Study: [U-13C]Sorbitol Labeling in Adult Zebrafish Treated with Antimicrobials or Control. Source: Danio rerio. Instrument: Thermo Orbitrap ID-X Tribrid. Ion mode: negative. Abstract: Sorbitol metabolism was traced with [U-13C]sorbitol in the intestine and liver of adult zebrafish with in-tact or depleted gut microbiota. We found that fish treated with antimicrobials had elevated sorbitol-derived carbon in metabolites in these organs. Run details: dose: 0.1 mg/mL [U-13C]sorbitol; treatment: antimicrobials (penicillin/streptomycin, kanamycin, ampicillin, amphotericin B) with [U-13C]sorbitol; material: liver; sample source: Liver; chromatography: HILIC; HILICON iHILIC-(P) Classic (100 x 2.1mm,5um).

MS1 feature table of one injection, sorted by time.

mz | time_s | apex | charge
358.133 | 82 | 3.6e4 | 1
376.216 | 82 | 3.4e4 | 1
762.508 | 82 | 3.3e4 | 1
885.549 | 82 | 3.3e4 | 1
374.201 | 82 | 3.2e4 | 1
468.242 | 82 | 2.6e4 | 1
400.180 | 82 | 2.2e4 | 1
883.533 | 82 | 1.7e4 | 1
840.575 | 82 | 1.6e4 | -
766.539 | 82 | 1.5e4 | 1
774.543 | 82 | 1.5e4 | -
839.563 | 82 | 1.3e4 | -
789.527 | 82 | 1.3e4 | -
764.523 | 82 | 1.1e4 | 1
742.539 | 82 | 1.0e4 | 1
444.243 | 82 | 9.3e3 | -
73.295 | 82 | 8.9e3 | -
224.165 | 82 | 8.6e3 | -
290.143 | 82 | 8.3e3 | -
881.518 | 82 | 7.6e3 | -
738.507 | 82 | 6.6e3 | -
808.492 | 82 | 6.5e3 | 1
621.401 | 82 | 6.3e3 | -
241.181 | 82 | 6.0e3 | -
389.163 | 82 | 5.4e3 | -
760.529 | 82 | 5.3e3 | -
285.170 | 82 | 4.7e3 | -
301.165 | 82 | 4.6e3 | -
722.513 | 82 | 4.6e3 | -
128.035 | 82 | 4.5e3 | -
392.247 | 82 | 4.4e3 | -
470.258 | 82 | 4.2e3 | -
907.534 | 82 | 4.2e3 | -
324.127 | 82 | 4.1e3 | -
341.161 | 82 | 3.7e3 | -
784.492 | 82 | 3.3e3 | -
297.170 | 82 | 2.8e4 | -
470.222 | 82 | 2.4e4 | 1
398.201 | 82 | 2.0e4 | 1
466.227 | 82 | 1.5e4 | 1
